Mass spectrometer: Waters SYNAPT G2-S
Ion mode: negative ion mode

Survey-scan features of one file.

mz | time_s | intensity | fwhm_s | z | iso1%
544.289 | 563 | 1.5e2 | 23 | - | -
285.241 | 563 | 1.4e2 | 23 | - | -
527.287 | 563 | 1.4e2 | 49 | - | -
379.207 | 563 | 1.3e2 | 18 | - | -
220.184 | 563 | 1.1e2 | 21 | - | -
582.496 | 566 | 2.3e2 | 93 | - | -
441.184 | 566 | 1.6e2 | 61 | - | -
354.213 | 566 | 1.4e2 | 26 | - | -
571.468 | 569 | 2.5e2 | 87 | - | -
349.234 | 569 | 1.9e2 | 76 | - | -
181.017 | 569 | 1.8e2 | 90 | - | -
279.126 | 569 | 1.7e2 | 35 | - | -
354.140 | 569 | 1.6e2 | 104 | - | -
296.043 | 569 | 1.5e2 | 49 | - | -
118.978 | 569 | 1.5e2 | 23 | - | -
379.168 | 569 | 1.1e2 | 32 | - | -
371.234 | 572 | 2.7e2 | 87 | - | -
367.349 | 572 | 2.7e2 | 148 | - | -
653.458 | 572 | 2.6e2 | 67 | - | -
263.167 | 572 | 2.1e2 | 104 | - | -
115.000 | 572 | 2.1e2 | 238 | - | -
725.461 | 572 | 2.0e2 | 81 | - | -
839.411 | 572 | 1.8e2 | 29 | - | -
187.142 | 572 | 1.6e2 | 32 | - | -
293.211 | 572 | 1.4e2 | 38 | - | -
639.441 | 572 | 1.3e2 | 40 | - | -
153.983 | 572 | 1.2e2 | 26 | - | -
214.056 | 575 | 2.4e2 | 87 | - | -
440.170 | 575 | 2.3e2 | 119 | - | -
274.982 | 575 | 2.2e2 | 113 | - | -
327.261 | 575 | 1.9e2 | 29 | - | -
299.185 | 575 | 1.8e2 | 37 | - | -
197.027 | 575 | 1.8e2 | 78 | - | -
337.233 | 575 | 1.7e2 | 134 | - | -
237.114 | 575 | 1.6e2 | 26 | - | -
354.197 | 575 | 1.6e2 | 64 | - | -
333.201 | 575 | 1.6e2 | 40 | - | -
249.981 | 575 | 1.3e2 | 29 | - | -
377.152 | 578 | 2.0e2 | 136 | - | -
653.459 | 578 | 1.9e2 | 174 | - | -
267.198 | 578 | 1.6e2 | 52 | - | -
441.234 | 583 | 2.7e2 | 75 | - | -
280.966 | 583 | 1.9e2 | 32 | - | -
479.353 | 583 | 1.9e2 | 46 | - | -
295.155 | 583 | 1.8e2 | 101 | - | -
387.275 | 583 | 1.6e2 | 55 | - | -
275.168 | 583 | 1.6e2 | 26 | - | -
806.350 | 583 | 1.6e2 | 35 | - | -
210.047 | 583 | 1.6e2 | 58 | - | -
151.050 | 586 | 2.8e2 | 483 | - | -
408.177 | 586 | 2.8e2 | 47 | - | -
261.038 | 586 | 2.0e2 | 23 | - | -
299.147 | 586 | 1.9e2 | 102 | - | -
407.236 | 586 | 1.3e2 | 18 | - | -
666.022 | 586 | 1.3e2 | 12 | - | -
321.166 | 586 | 1.1e2 | 29 | - | -
505.331 | 589 | 2.1e2 | 52 | - | -
239.069 | 589 | 2.0e2 | 52 | - | -
557.305 | 589 | 1.9e2 | 128 | - | -
292.985 | 589 | 1.8e2 | 46 | - | -
269.178 | 589 | 1.5e2 | 20 | - | -
1065.571 | 589 | 1.5e2 | 26 | - | -
215.098 | 589 | 1.2e2 | 34 | - | -
463.290 | 592 | 2.2e2 | 229 | - | -
1017.579 | 592 | 2.2e2 | 108 | - | -
425.348 | 592 | 1.8e2 | 38 | - | -
338.120 | 592 | 1.7e2 | 43 | - | -
154.072 | 592 | 1.6e2 | 38 | - | -
342.197 | 592 | 1.6e2 | 18 | - | -
742.444 | 592 | 1.4e2 | 35 | - | -
659.362 | 592 | 1.2e2 | 41 | - | -
209.089 | 595 | 2.3e2 | 52 | - | -
277.181 | 595 | 2.1e2 | 32 | - | -
311.219 | 595 | 2.1e2 | 23 | - | -
86.998 | 595 | 1.9e2 | 110 | - | -
285.245 | 595 | 1.5e2 | 32 | - | -
597.367 | 595 | 1.2e2 | 21 | - | -
397.147 | 598 | 2.6e2 | 209 | - | -
114.947 | 598 | 2.4e2 | 224 | - | -
348.947 | 598 | 2.2e2 | 293 | - | -
145.061 | 598 | 2.2e2 | 18 | - | -
219.107 | 598 | 2.1e2 | 67 | - | -
469.263 | 598 | 1.7e2 | 200 | - | -
237.117 | 598 | 1.6e2 | 23 | - | -
378.145 | 598 | 1.6e2 | 69 | - | -
599.342 | 598 | 1.6e2 | 32 | - | -
365.143 | 598 | 1.5e2 | 18 | - | -
354.211 | 598 | 1.3e2 | 15 | - | -
165.029 | 601 | 2.4e2 | 261 | - | -
385.188 | 601 | 2.1e2 | 43 | - | -
469.137 | 601 | 1.8e2 | 58 | - | -
503.298 | 601 | 1.5e2 | 32 | - | -
730.386 | 601 | 1.4e2 | 26 | - | -
433.317 | 601 | 1.3e2 | 37 | - | -
291.083 | 601 | 1.2e2 | 26 | - | -
1065.557 | 604 | 2.4e2 | 64 | - | -
171.074 | 604 | 2.4e2 | 87 | - | -
439.257 | 604 | 1.9e2 | 26 | - | -
784.572 | 604 | 1.8e2 | 29 | - | -
87.021 | 604 | 1.8e2 | 32 | - | -
323.120 | 604 | 1.7e2 | 41 | - | -
269.140 | 604 | 1.7e2 | 23 | - | -
266.006 | 604 | 1.6e2 | 23 | - | -
585.331 | 604 | 1.6e2 | 43 | - | -
968.593 | 604 | 1.5e2 | 29 | - | -
323.150 | 604 | 1.4e2 | 29 | - | -
383.343 | 604 | 1.4e2 | 40 | - | -
206.015 | 604 | 1.3e2 | 32 | - | -
369.290 | 607 | 2.2e2 | 17 | - | -
395.160 | 607 | 1.2e2 | 23 | - | -
792.433 | 612 | 2.6e2 | 55 | - | -
102.968 | 612 | 1.9e2 | 29 | - | -
455.124 | 612 | 1.8e2 | 32 | - | -
290.140 | 612 | 1.4e2 | 23 | - | -
517.364 | 615 | 1.8e2 | 81 | - | -
323.163 | 615 | 1.8e2 | 174 | - | -
213.119 | 615 | 1.7e2 | 66 | - | -
229.957 | 615 | 1.7e2 | 46 | - | -
209.101 | 615 | 1.6e2 | 18 | - | -
840.423 | 615 | 1.2e2 | 41 | - | -
487.285 | 618 | 3.2e2 | 55 | - | -
144.933 | 618 | 2.2e2 | 254 | - | -
195.035 | 618 | 1.8e2 | 34 | - | -
669.414 | 618 | 1.7e2 | 113 | - | -
118.978 | 618 | 1.6e2 | 12 | - | -
351.177 | 621 | 2.4e2 | 47 | - | -
395.249 | 621 | 2.3e2 | 145 | - | -
341.136 | 621 | 2.2e2 | 142 | - | -
668.476 | 621 | 2.2e2 | 157 | - | -
287.186 | 621 | 2.0e2 | 191 | - | -
295.187 | 621 | 1.6e2 | 58 | - | -
411.334 | 621 | 1.4e2 | 46 | - | -
481.405 | 624 | 2.6e2 | 64 | - | -
323.156 | 624 | 2.4e2 | 32 | - | -
316.945 | 624 | 1.8e2 | 38 | - | -
179.045 | 624 | 1.7e2 | 102 | - | -
365.149 | 624 | 1.6e2 | 24 | - | -
943.570 | 624 | 1.5e2 | 38 | - | -
691.492 | 624 | 1.3e2 | 12 | - | -
257.215 | 624 | 1.3e2 | 55 | - | -
310.147 | 627 | 2.6e2 | 131 | - | -
158.901 | 627 | 1.6e2 | 58 | - | -
398.220 | 627 | 1.5e2 | 23 | - | -
160.985 | 627 | 1.5e2 | 44 | - | -
443.284 | 630 | 2.2e2 | 73 | - | -
202.037 | 630 | 2.0e2 | 46 | - | -
357.154 | 630 | 1.9e2 | 96 | - | -
295.154 | 630 | 1.7e2 | 84 | - | -
283.153 | 630 | 1.7e2 | 20 | - | -
489.277 | 630 | 1.7e2 | 20 | - | -
253.111 | 630 | 1.6e2 | 35 | - | -
468.198 | 630 | 1.6e2 | 64 | - | -
278.139 | 630 | 1.5e2 | 26 | - | -
267.198 | 630 | 1.4e2 | 12 | - | -
209.160 | 630 | 1.4e2 | 46 | - | -
323.156 | 633 | 2.4e2 | 32 | - | -
963.570 | 633 | 2.0e2 | 84 | - | -
277.181 | 633 | 1.9e2 | 32 | - | -
263.132 | 633 | 1.8e2 | 32 | - | -
134.905 | 633 | 1.8e2 | 49 | - | -
249.038 | 633 | 1.8e2 | 35 | - | -
323.119 | 633 | 1.7e2 | 29 | - | -
197.161 | 633 | 1.6e2 | 67 | - | -
59.026 | 633 | 1.6e2 | 35 | - | -
251.020 | 633 | 1.6e2 | 29 | - | -
429.138 | 633 | 1.5e2 | 76 | - | -
189.065 | 633 | 1.5e2 | 29 | - | -
354.196 | 633 | 1.4e2 | 35 | - | -
266.005 | 633 | 1.2e2 | 29 | - | -
251.100 | 636 | 2.2e2 | 23 | - | -
261.040 | 636 | 2.0e2 | 49 | - | -
367.205 | 636 | 1.9e2 | 216 | - | -
381.146 | 636 | 1.8e2 | 38 | - | -
1018.576 | 636 | 1.7e2 | 96 | - | -
222.092 | 636 | 1.6e2 | 17 | - | -
243.199 | 636 | 1.6e2 | 79 | - | -
173.126 | 636 | 1.5e2 | 32 | - | -
257.177 | 636 | 1.5e2 | 35 | - | -
315.249 | 636 | 1.5e2 | 38 | - | -
263.167 | 636 | 1.4e2 | 20 | - | -
244.988 | 641 | 2.4e2 | 26 | - | -
369.161 | 641 | 1.8e2 | 26 | - | -
295.179 | 641 | 1.8e2 | 35 | - | -
224.061 | 641 | 1.8e2 | 58 | - | -
239.097 | 641 | 1.2e2 | 23 | - | -
239.071 | 644 | 2.3e2 | 198 | - | -
410.154 | 644 | 2.0e2 | 40 | - | -
806.353 | 644 | 2.0e2 | 206 | - | -
730.386 | 644 | 1.9e2 | 44 | - | -
341.140 | 644 | 1.8e2 | 29 | - | -
275.168 | 644 | 1.6e2 | 29 | - | -
167.116 | 644 | 1.4e2 | 23 | - | -
395.306 | 644 | 1.2e2 | 29 | - | -
93.058 | 647 | 2.9e2 | 49 | - | -
290.139 | 647 | 1.8e2 | 55 | - | -
215.098 | 647 | 1.7e2 | 35 | - | -
387.274 | 647 | 1.7e2 | 38 | - | -
212.917 | 647 | 1.5e2 | 41 | - | -
641.588 | 650 | 3.0e2 | 46 | - | -
377.150 | 650 | 2.1e2 | 46 | - | -
